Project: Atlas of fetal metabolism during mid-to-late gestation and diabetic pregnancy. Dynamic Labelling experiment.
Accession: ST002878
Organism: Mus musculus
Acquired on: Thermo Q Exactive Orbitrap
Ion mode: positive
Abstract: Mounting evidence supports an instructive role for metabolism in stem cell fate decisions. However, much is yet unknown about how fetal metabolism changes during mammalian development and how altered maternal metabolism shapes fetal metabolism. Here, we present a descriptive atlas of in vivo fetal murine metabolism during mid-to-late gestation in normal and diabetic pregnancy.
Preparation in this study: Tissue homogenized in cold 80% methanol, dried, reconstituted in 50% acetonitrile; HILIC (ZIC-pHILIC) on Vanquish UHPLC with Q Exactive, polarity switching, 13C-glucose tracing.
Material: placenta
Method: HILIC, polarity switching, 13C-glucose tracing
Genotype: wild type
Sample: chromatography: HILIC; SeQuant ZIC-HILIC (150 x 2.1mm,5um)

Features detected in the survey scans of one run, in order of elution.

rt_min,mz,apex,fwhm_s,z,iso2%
2.87,159.076,7.2e3,22,-,-
2.87,354.209,6.9e3,99,-,-
2.87,314.304,6.9e3,93,-,-
2.87,143.107,5.4e3,48,-,-
2.92,206.048,6.3e4,32,-,-
2.92,147.076,2.8e4,19,-,-
2.92,188.092,1.6e4,35,-,-
2.92,188.037,1.2e4,32,-,-
2.92,303.144,1.1e4,22,-,-
2.92,300.180,9.3e3,38,-,-
2.92,193.108,8.7e3,16,-,-
2.92,253.128,8.4e3,48,-,-
2.92,100.022,8.2e3,19,-,-
2.92,84.081,8.0e3,86,-,-
2.92,225.159,7.3e3,19,-,-
2.92,187.144,7.1e3,26,-,-
2.92,208.133,6.2e3,19,-,-
2.92,205.097,6.0e3,38,-,-
2.92,174.149,5.4e3,13,-,-
2.92,128.082,5.2e3,55,-,-
2.92,186.149,4.5e3,25,-,-
2.98,146.027,7.3e4,22,-,-
2.98,253.118,2.2e4,22,-,-
2.98,255.131,1.5e4,22,-,-
2.98,231.134,1.1e4,70,-,-
2.98,212.077,1.0e4,26,-,-
2.98,280.154,1.0e4,29,-,-
2.98,221.095,8.8e3,25,-,-
2.98,270.133,7.0e3,19,-,-
2.98,169.133,6.1e3,35,-,-
3.03,244.154,8.4e4,29,1,-
3.03,266.138,7.8e4,29,1,-
3.03,112.108,4.2e4,45,-,-
3.03,288.180,1.7e4,32,-,-
3.03,233.092,1.5e4,26,-,-
3.03,434.037,1.4e4,139,-,-
3.03,121.040,1.3e4,16,-,-
3.03,244.932,8.8e3,93,-,-
3.03,294.032,5.9e3,35,-,-
3.03,140.082,5.8e3,19,-,-
3.03,290.159,5.6e3,16,-,-
3.03,172.110,5.1e3,29,-,-
3.08,204.032,8.1e4,22,-,-
3.08,189.123,7.5e4,35,1,-
3.08,168.065,6.1e4,16,-,-
3.08,150.055,5.3e4,16,1,-
3.08,206.117,2.4e4,26,-,-
3.08,204.086,2.2e4,80,-,-
3.08,269.160,2.1e4,26,-,-
3.08,128.071,1.5e4,119,-,-
3.08,109.032,1.1e4,13,-,-
3.08,219.079,9.8e3,25,-,-
3.08,279.133,9.8e3,42,-,-
3.08,290.195,9.6e3,32,-,-
3.08,85.028,8.1e3,32,-,-
3.08,316.068,8.1e3,125,-,-
3.08,302.111,6.7e3,13,-,-
3.08,143.039,6.5e3,29,-,-
3.08,218.110,5.9e3,51,-,-
3.08,216.066,5.4e3,16,-,-
3.08,200.164,5.0e3,29,-,-
3.14,154.061,5.4e4,19,-,-
3.14,113.035,4.2e4,26,-,-
3.14,280.129,1.5e4,32,-,-
3.14,292.035,1.4e4,51,-,-
3.14,339.344,1.4e4,139,-,-
3.14,286.103,1.2e4,22,-,-
3.14,297.144,1.2e4,48,-,-
3.14,209.102,1.1e4,25,-,-
3.14,117.055,1.0e4,13,-,-
3.14,248.128,1.0e4,22,-,-
3.14,336.180,7.9e3,74,-,-
3.14,99.044,7.6e3,48,-,-
3.14,382.876,7.5e3,99,-,-
3.14,134.081,6.5e3,32,-,-
3.14,158.096,5.4e3,51,-,-
3.14,298.164,5.1e3,22,-,-
3.19,113.071,1.7e4,26,-,-
3.19,169.061,1.7e4,26,-,-
3.19,170.081,1.1e4,54,-,-
3.19,377.145,1.1e4,22,-,-
3.19,146.060,6.9e3,19,-,-
3.19,94.066,5.2e3,45,-,-
3.19,182.117,5.2e3,35,-,-
3.25,219.134,9.7e4,29,1,-
3.25,114.128,2.7e4,29,-,-
3.25,113.109,2.4e4,19,-,-
3.25,239.102,2.1e4,22,-,-
3.25,206.081,2.0e4,19,-,-
3.25,180.088,1.8e4,22,-,-
3.25,283.103,1.7e4,22,-,-
3.25,238.107,1.3e4,32,-,-
3.25,396.915,1.3e4,126,-,-
3.25,254.101,9.3e3,19,-,-
3.25,241.115,8.5e3,26,-,-
3.25,156.110,5.9e3,26,-,-
3.25,332.206,5.4e3,29,-,-
3.30,160.133,3.9e4,42,-,-
3.30,260.160,3.6e4,35,-,-
3.30,112.117,2.3e4,139,-,-
